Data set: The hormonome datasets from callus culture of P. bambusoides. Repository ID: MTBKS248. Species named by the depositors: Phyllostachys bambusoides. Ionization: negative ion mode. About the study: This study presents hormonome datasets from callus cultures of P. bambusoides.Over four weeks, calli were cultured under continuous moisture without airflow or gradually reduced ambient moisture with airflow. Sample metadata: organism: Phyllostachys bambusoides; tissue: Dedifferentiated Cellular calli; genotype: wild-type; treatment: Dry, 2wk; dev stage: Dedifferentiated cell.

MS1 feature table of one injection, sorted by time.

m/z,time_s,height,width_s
179.048,607,6.7e4,6
173.995,608,8.6e2,4
174.041,608,2.3e3,42
174.097,610,8.9e2,2
179.010,613,9.5e3,39
179.002,614,2.0e3,5
174.049,615,1.4e3,10
179.119,617,8.2e3,6
174.097,617,3.3e3,8
174.122,623,5.7e3,8
179.072,626,4.8e4,10
173.926,629,9.6e2,3
179.088,635,8.1e5,7
174.028,636,1.2e3,8
174.085,638,5.7e4,8
174.110,642,1.6e3,5
174.056,642,4.9e3,13
173.995,644,7.3e2,5
174.078,648,8.7e2,3
173.995,650,9.5e2,4
179.030,651,6.0e2,4
174.020,652,1.8e3,55
178.958,653,8.6e2,5
174.110,660,2.5e3,6
179.071,661,5.5e5,8
174.122,663,1.7e4,6
174.049,667,1.7e3,9
174.077,668,3.6e3,8
179.046,671,2.6e3,19
179.071,673,4.9e5,8
174.122,674,1.9e4,12
179.080,675,2.1e3,3
174.049,680,1.7e3,4
173.926,680,7.9e2,6
179.035,683,7.8e5,8
174.049,683,1.1e3,3
173.995,684,1.5e3,15
263.056,692,4.5e3,61
269.114,693,1.4e3,3
263.112,694,8.1e3,8
263.041,694,1.3e3,5
269.067,695,3.3e3,8
263.093,699,6.6e4,8
269.059,701,1.8e3,6
262.934,703,2.2e3,18
269.114,706,1.1e3,2
263.041,707,1.5e3,2
269.067,708,2.4e3,23
269.059,708,2.0e3,5
263.140,709,1.5e3,9
263.041,713,1.4e3,5
269.045,714,2.7e3,7
269.058,714,1.3e3,2
269.123,716,1.0e3,2
263.042,719,1.3e3,3
269.123,720,1.2e3,4
269.114,720,1.0e3,8
263.093,722,4.5e4,14
269.046,723,1.3e3,3
269.167,725,9.2e3,6
269.249,725,1.5e3,9
263.140,725,1.8e3,9
269.078,726,1.8e3,6
269.094,728,2.2e3,2
263.129,728,1.4e4,7
263.068,728,2.9e3,10
269.115,728,3.4e3,6
263.113,731,9.9e3,6
263.122,731,2.6e3,3
269.103,732,2.5e5,10
262.976,732,1.3e3,2
263.140,734,1.0e3,3
263.042,735,1.3e3,6
262.935,736,1.7e3,6
269.176,736,1.7e4,6
269.123,739,2.7e3,7
263.150,740,2.3e5,5
269.023,740,2.1e3,4
269.059,741,2.5e3,6
262.934,743,1.8e3,3
269.094,743,9.4e3,6
269.159,744,2.9e3,4
269.046,746,5.0e3,8
263.104,747,7.6e5,6
269.249,747,1.2e3,4
268.980,748,1.4e3,4
269.151,749,4.0e3,4
262.976,752,2.8e3,15
263.041,752,1.3e3,2
269.249,755,1.1e3,3
263.093,756,1.4e6,5
269.139,759,1.4e5,8
262.935,760,1.9e3,5
269.082,761,3.5e3,4
269.059,761,2.3e3,7
263.035,761,2.2e3,29
269.150,762,7.4e3,5
263.140,765,1.3e3,9
269.046,766,3.9e3,4
263.150,768,1.5e4,6
262.934,768,1.6e3,4
269.068,771,2.0e3,5
263.129,773,5.5e4,5
269.176,774,1.7e4,11
269.082,776,1.5e3,4
269.060,776,1.2e3,6
269.046,778,9.0e3,5
262.976,778,1.4e3,3
269.103,778,5.4e4,8
263.140,779,1.3e3,3
263.068,781,2.4e3,9
263.177,783,2.5e3,4
269.166,783,1.1e6,5
269.147,785,1.9e3,6
269.248,786,1.3e3,2
263.129,788,2.6e5,6
269.046,790,1.0e4,6
263.025,790,5.6e3,6
269.025,791,2.3e3,8
262.934,791,2.1e3,16
269.124,793,2.0e3,7
269.088,795,1.2e4,107
268.999,796,5.0e4,6
269.123,800,1.4e3,3
262.934,802,1.7e3,6
262.976,802,1.1e3,2
269.130,804,1.6e3,3
269.115,804,1.4e3,4
269.123,805,1.1e3,3
269.249,805,9.1e2,3
263.068,805,1.7e3,11
262.976,806,1.4e3,4
263.140,809,1.4e3,7
263.035,810,2.4e3,10
269.212,811,5.8e3,179
268.999,812,2.1e4,7
262.935,812,1.9e3,10
269.006,813,1.3e3,2
263.069,814,1.6e3,14
269.067,814,2.4e3,4
262.976,815,1.4e3,7
269.082,815,3.9e3,17
269.124,816,1.1e3,3
269.115,819,2.1e3,5
269.123,820,1.3e3,3
269.167,821,1.3e3,6
269.249,821,1.2e3,4
263.035,822,2.4e3,4
269.067,823,2.3e3,14
262.988,823,9.8e3,7
262.976,829,1.3e3,5
269.082,831,2.6e4,6
269.124,833,1.5e3,3
263.035,834,1.3e3,3
263.041,836,1.6e3,29
269.115,837,1.3e3,2
269.059,838,3.1e3,7
263.068,838,1.3e3,12
269.068,839,1.9e3,8
268.992,839,1.3e3,2
269.124,842,1.7e3,10
263.035,842,1.7e3,7
269.006,843,1.1e3,3
268.999,844,8.3e3,8
263.150,844,5.2e3,14
262.976,844,1.5e3,3
263.140,847,1.9e3,9
269.005,847,1.2e3,2
263.068,849,1.1e3,3
268.980,852,1.6e3,4
263.068,854,1.2e3,5
263.035,855,2.1e3,12
263.177,856,2.3e3,5
269.176,856,1.9e5,7
263.104,859,1.2e4,8
262.976,860,1.6e3,4
263.068,861,1.1e3,11
269.166,862,9.8e2,3
269.067,864,2.9e3,9
263.006,866,3.1e4,6
269.082,867,2.1e3,11
268.992,867,1.3e3,3
263.140,868,1.9e3,8
263.035,868,2.1e3,3
269.249,868,1.1e3,3
269.006,868,1.0e3,3
262.934,869,2.1e3,42
269.159,870,2.1e3,2
214.072,871,1.6e3,14
214.080,872,7.5e2,3
214.036,873,1.4e3,2
209.155,873,1.2e3,3
209.100,874,8.4e2,2
214.117,876,3.5e4,7
209.077,879,1.9e3,6
214.003,879,1.5e3,7
214.134,880,2.7e3,2
214.063,880,1.5e3,4
214.145,882,5.6e5,7
209.067,885,1.1e4,149
